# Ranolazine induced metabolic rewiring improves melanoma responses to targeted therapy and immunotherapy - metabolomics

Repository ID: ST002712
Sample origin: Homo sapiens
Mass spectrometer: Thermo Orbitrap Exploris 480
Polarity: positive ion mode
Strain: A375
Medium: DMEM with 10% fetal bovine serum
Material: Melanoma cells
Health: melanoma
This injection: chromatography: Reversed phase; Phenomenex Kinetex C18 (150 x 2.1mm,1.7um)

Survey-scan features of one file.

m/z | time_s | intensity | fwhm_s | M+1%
734.318 | 121 | 3.6e7 | 2 | 44
341.138 | 121 | 2.7e7 | 2 | 24
253.107 | 121 | 1.6e7 | 2 | 15
438.191 | 121 | 1.2e7 | 2 | 27
402.191 | 121 | 6.7e6 | 1 | 22
565.180 | 121 | 6.5e6 | 2 | 59
91.054 | 121 | 6.3e6 | 2 | 6
404.207 | 121 | 4.6e6 | 2 | 22
251.091 | 121 | 3.7e6 | 2 | 15
267.086 | 121 | 3.6e6 | 2 | 22
81.591 | 121 | 1.9e6 | 2 | -
111.044 | 121 | 1.4e6 | 2 | -
227.410 | 121 | 1.4e6 | 2 | -
406.186 | 121 | 1.4e6 | 2 | 16
249.076 | 121 | 1.3e6 | 2 | 25
91.055 | 121 | 1.3e6 | 2 | -
739.273 | 122 | 2.6e7 | 2 | 45
760.585 | 122 | 1.5e7 | 15 | -
744.251 | 122 | 7.4e6 | 2 | 77
397.105 | 122 | 7.1e6 | 3 | -
734.570 | 122 | 3.3e6 | 13 | 40
787.604 | 122 | 3.0e6 | 15 | 27
388.176 | 122 | 2.5e6 | 2 | 23
343.296 | 122 | 2.2e6 | 2 | 16
762.592 | 122 | 2.0e6 | 13 | -
82.142 | 122 | 1.3e6 | 2 | -
758.570 | 122 | 1.2e6 | 11 | -
772.585 | 122 | 1.2e6 | 13 | -
810.601 | 122 | 1.0e6 | 12 | -
129.055 | 122 | 5.4e6 | 1 | -
746.570 | 122 | 2.0e6 | 15 | 53
248.064 | 122 | 1.7e6 | 3 | 29
386.109 | 122 | 4.2e6 | 3 | 41
227.551 | 122 | 2.3e6 | 3 | 23
295.227 | 122 | 1.8e6 | 2 | 20
80.050 | 123 | 1.4e7 | 2 | -
761.589 | 123 | 7.5e6 | 15 | -
398.108 | 123 | 1.6e6 | 3 | -
784.586 | 123 | 1.2e6 | 12 | -
331.248 | 123 | 3.7e6 | 2 | 20
299.110 | 123 | 3.6e6 | 2 | 12
427.267 | 123 | 2.5e6 | 1 | 24
277.128 | 123 | 2.5e6 | 2 | 17
113.071 | 123 | 1.2e6 | 1 | -
353.230 | 123 | 1.0e6 | 2 | 19
405.285 | 123 | 1.2e6 | 1 | 27
202.078 | 123 | 1.2e6 | 6 | -
786.601 | 123 | 5.6e6 | 15 | -
110.020 | 124 | 9.6e6 | 1 | -
228.269 | 124 | 1.1e7 | 3 | 16
496.340 | 124 | 1.3e6 | 3 | 25
111.020 | 124 | 2.0e6 | 13 | -
154.990 | 124 | 1.6e6 | 27 | 5
80.050 | 125 | 1.5e7 | 2 | -
228.196 | 125 | 7.8e6 | 2 | 15
80.050 | 126 | 1.4e7 | 1 | -
85.076 | 126 | 3.8e6 | 2 | -
213.146 | 126 | 1.1e6 | 1 | 11
110.020 | 126 | 9.7e6 | 2 | -
163.112 | 126 | 2.6e6 | 2 | 11
300.290 | 126 | 8.8e6 | 2 | 19
331.248 | 127 | 3.4e6 | 1 | 18
282.279 | 127 | 2.8e6 | 3 | 17
353.230 | 127 | 1.4e6 | 2 | 20
295.227 | 127 | 1.0e6 | 1 | 19
83.060 | 127 | 3.2e6 | 4 | -
113.071 | 127 | 2.3e6 | 1 | -
372.311 | 127 | 1.5e6 | 2 | 19
80.050 | 128 | 1.7e7 | 4 | -
110.020 | 128 | 8.9e6 | 1 | -
110.020 | 128 | 9.2e6 | 2 | -
113.071 | 128 | 3.0e6 | 1 | -
158.154 | 129 | 4.7e6 | 2 | 10
89.507 | 130 | 3.8e6 | 3 | -
80.050 | 130 | 1.7e7 | 2 | -
110.020 | 130 | 8.8e6 | 4 | 0
80.050 | 132 | 1.9e7 | 2 | -
89.507 | 132 | 3.9e6 | 1 | -
83.060 | 132 | 3.4e6 | 2 | -
113.071 | 132 | 2.0e6 | 2 | -
113.071 | 133 | 1.9e6 | 1 | -
80.050 | 134 | 2.2e7 | 3 | -
89.507 | 134 | 4.4e6 | 4 | -
83.060 | 135 | 3.0e6 | 1 | -
85.076 | 135 | 2.9e6 | 1 | -
113.071 | 135 | 2.4e6 | 2 | -
110.020 | 135 | 1.0e7 | 2 | -
124.087 | 135 | 2.2e6 | 2 | -
110.020 | 136 | 7.7e6 | 2 | -
195.102 | 136 | 1.2e6 | 2 | 12
83.060 | 136 | 3.4e6 | 2 | -
182.985 | 136 | 1.6e6 | 17 | -
99.055 | 136 | 1.5e6 | 6 | -
80.050 | 137 | 2.2e7 | 1 | -
80.050 | 137 | 2.2e7 | 1 | -
87.092 | 137 | 1.0e6 | 5 | -
89.507 | 138 | 4.0e6 | 3 | -
140.082 | 138 | 1.5e6 | 2 | -
464.207 | 138 | 1.9e6 | 2 | 27
447.180 | 138 | 1.1e6 | 1 | 26
